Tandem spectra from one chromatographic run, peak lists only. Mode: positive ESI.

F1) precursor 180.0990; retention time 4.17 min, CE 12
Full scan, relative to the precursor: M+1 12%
108.0795:23
109.0489:23
109.0829:19
111.0410:234
117.0425:22
121.0203:36
122.0209:23
122.0573:58
122.0711:39
123.0096:20
124.0425:28
126.0988:20
137.0434:35
138.0519:481
139.0561:23
150.0531:79
161.1026:27
164.0684:35
180.0991:999

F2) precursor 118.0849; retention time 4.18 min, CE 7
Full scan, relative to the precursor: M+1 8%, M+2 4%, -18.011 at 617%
117.0695:22
118.0624:113
118.0843:999
118.1510:6

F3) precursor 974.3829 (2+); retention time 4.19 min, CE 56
208.1293:999
230.1081:346
303.3087:81
362.1052:483
552.8071:413
605.8768:269
669.6923:228
806.9324:361
868.7716:445
914.1880:228
941.5201:294
967.4111:509

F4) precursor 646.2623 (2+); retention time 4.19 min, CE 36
149.0564:44
208.1293:999
340.1091:59
391.0489:88
539.1011:46

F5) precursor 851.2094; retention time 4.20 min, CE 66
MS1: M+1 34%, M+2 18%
150.0521:54
164.0684:63
179.0876:102
180.0997:102
191.0242:118
208.1285:999
209.1314:72
242.0386:329
244.0367:56
259.0704:54
290.0820:45
294.9342:62
316.9107:62
338.8020:45
356.1512:59
362.1059:50
386.8915:110
392.9917:68
412.9592:77
432.0183:87
565.0236:43
565.9333:77
578.0688:41
593.9031:97
771.0959:41

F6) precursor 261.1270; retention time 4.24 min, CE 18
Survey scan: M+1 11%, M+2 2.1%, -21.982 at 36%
102.9259:11
103.0521:46
104.0553:30
105.0332:40
106.0334:18
111.0410:89
112.0456:118
123.0415:105
124.0463:35
125.0489:16
127.0755:13
131.0461:41
132.0501:25
134.0578:12
139.0354:23
139.0755:14
140.0392:54
140.0755:12
141.0381:13
149.0925:14
150.0613:72
151.0713:36
152.0749:57
153.0767:15
167.0671:26
168.0701:33
175.0110:90
178.0910:20
184.1226:12
184.9932:17
202.9876:14
203.0063:26
204.0103:23
206.9380:15
232.0364:12
261.1267:999

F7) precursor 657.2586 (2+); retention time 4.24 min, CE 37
132.9999:679
149.0563:41
151.0742:125
173.0540:999
181.0403:49
189.0414:54
208.1299:969
209.1309:97
217.0797:221
230.1125:554
237.0261:45
255.0278:48
271.0962:58
281.0515:390
294.0699:91
298.9153:84
308.7554:48
310.0488:49
315.2225:45
340.1244:102
344.8791:44
356.0866:147
361.9938:63
362.1056:188
405.0131:45
452.0062:99
465.8990:83
488.1603:60
505.1414:41
555.0726:48

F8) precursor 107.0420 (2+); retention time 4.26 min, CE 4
109.0474:893
109.0623:678
109.0998:886
110.0554:999
111.0445:100
112.8455:93

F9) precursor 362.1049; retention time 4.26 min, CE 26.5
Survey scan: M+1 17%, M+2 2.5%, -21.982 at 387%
102.0902:470
102.9220:98
103.0919:88
105.0673:55
108.9405:999
119.0819:64
121.0636:185
123.1142:502
124.1170:266
124.9338:116
135.0763:111
136.0354:54
138.0509:64
147.1140:129
154.9818:268
159.1158:52
169.0944:56
172.1214:60
180.0995:171
184.1659:92
207.0932:76
207.9913:52
208.1283:770
209.1335:407
212.9571:69
231.1331:62
246.0506:113
247.0804:61
252.0721:53
258.1256:113
267.1702:72
269.1856:82
270.0479:122
309.1797:52
315.0908:53
362.1055:62

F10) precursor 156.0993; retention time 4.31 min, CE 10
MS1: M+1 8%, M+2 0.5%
107.0407:10
110.0947:192
111.0999:32
128.1046:17
156.0997:999

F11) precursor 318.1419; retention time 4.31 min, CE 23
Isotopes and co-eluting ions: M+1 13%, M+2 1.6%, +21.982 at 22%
138.0520:59
166.0829:42
180.0984:70
208.1297:999
209.1328:52

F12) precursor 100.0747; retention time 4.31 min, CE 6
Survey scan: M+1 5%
100.0740:999
100.1108:9

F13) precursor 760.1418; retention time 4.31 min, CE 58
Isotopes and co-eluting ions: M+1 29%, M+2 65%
111.0433:49
166.0853:53
180.0972:127
208.1292:999
289.8983:114
291.8943:68

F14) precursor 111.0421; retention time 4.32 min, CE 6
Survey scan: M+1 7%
110.0927:54
111.0421:999
111.0773:117

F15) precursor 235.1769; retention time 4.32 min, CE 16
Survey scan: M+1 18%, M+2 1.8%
114.9826:51
116.9897:62
117.0195:8
119.9892:39
121.0624:129
121.1007:27
122.0663:87
128.0279:46
133.0637:20
133.0989:36
135.0971:33
136.9279:25
149.0650:48
149.0892:32
151.0700:93
161.1092:19
164.0461:35
166.0461:49
171.0694:9
176.9587:32
177.0562:12
179.0950:35
179.1193:36
194.0963:20
199.0895:10
219.0975:30
235.1767:999

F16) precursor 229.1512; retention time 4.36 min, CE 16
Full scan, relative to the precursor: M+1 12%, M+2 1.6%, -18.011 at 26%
100.0732:17
112.9647:17
114.0140:25
114.0527:36
114.0890:23
115.0734:28
123.1140:18
124.0736:55
129.0175:17
129.9917:36
142.0837:355
143.0856:42
155.1126:19
229.1508:999

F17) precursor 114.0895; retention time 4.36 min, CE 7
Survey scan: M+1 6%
113.0560:8
114.0893:999
114.1257:41

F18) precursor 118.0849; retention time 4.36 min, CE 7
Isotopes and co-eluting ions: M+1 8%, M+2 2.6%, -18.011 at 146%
117.0682:19
117.1099:11
118.0640:89
118.0843:999
118.1188:21

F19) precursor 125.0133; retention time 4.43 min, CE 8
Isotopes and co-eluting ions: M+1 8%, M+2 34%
102.0424:14
125.0136:999

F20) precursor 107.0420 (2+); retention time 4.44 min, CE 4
109.0089:192
109.0650:474
109.0746:965
109.0987:999
109.3655:107
110.0929:362

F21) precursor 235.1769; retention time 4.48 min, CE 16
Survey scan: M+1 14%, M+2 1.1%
175.3640:47
235.1757:999

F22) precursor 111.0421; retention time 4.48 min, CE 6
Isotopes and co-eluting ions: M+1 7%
110.0920:28
111.0421:999
111.0784:91
111.1171:13

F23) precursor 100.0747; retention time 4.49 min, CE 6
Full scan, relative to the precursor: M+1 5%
100.0738:999
100.1116:15
100.5165:11

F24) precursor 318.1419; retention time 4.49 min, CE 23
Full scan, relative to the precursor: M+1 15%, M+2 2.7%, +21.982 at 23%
138.0519:67
166.0833:56
179.0920:79
180.0970:113
208.1294:999
209.1320:53

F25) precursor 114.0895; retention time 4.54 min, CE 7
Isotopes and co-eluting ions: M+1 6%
114.0895:999
114.1275:24
114.1466:5

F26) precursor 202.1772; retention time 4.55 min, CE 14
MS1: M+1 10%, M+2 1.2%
102.0898:999
114.9822:57
116.0136:47
123.1152:63
127.0202:53
142.9983:82
154.1032:54
202.1773:914

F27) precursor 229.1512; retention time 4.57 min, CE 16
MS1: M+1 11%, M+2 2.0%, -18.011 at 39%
102.0893:98
105.0291:49
108.0874:35
113.0308:36
113.0602:40
113.9729:31
114.0156:40
114.0519:109
114.0895:61
114.9459:66
115.0047:32
115.0930:63
116.1021:37
123.0766:47
123.1136:27
128.1050:57
129.0222:57
129.9917:96
130.0760:34
142.0832:651
147.1154:29
148.9426:80
172.0548:43
178.9893:44
181.0600:36
211.1474:27
229.1517:999

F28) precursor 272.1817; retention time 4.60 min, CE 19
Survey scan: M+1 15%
101.0582:99
111.0429:77
113.0565:51
114.0882:45
115.0360:330
119.0214:68
123.1148:999
124.1198:106
133.0725:52
137.0220:52
140.1412:195
142.9508:41
152.9745:45
159.0203:57
159.0754:100
228.0989:41
254.1328:43
255.1450:73
272.1796:730

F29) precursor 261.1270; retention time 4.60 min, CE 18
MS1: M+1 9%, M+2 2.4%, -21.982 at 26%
105.0673:15
107.0506:6
107.0760:33
110.0662:29
111.0106:6
112.0722:20
121.0981:53
123.1171:6
124.9882:7
125.0997:7
126.9412:25
127.0709:23
128.0638:17
139.0723:18
141.0210:20
142.1191:14
142.9965:38
143.9891:9
147.0774:33
150.0912:20
152.0733:8
168.0766:16
175.1059:8
185.8800:26
186.0876:24
202.0654:17
202.9748:21
203.1052:17
204.0075:12
217.0790:7
224.1969:10
229.1307:10
231.1066:17
244.1300:12
261.1271:999

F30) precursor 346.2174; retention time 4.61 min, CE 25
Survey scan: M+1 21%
101.0212:58
102.0897:999
123.1142:425
128.1049:90
208.1286:127
346.2164:70

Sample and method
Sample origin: Homo sapiens
Acquired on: Agilent 6550 QTOF
Clinical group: unexplained infertility
Method: RPLC positive mode
Material: follicular fluid
Sample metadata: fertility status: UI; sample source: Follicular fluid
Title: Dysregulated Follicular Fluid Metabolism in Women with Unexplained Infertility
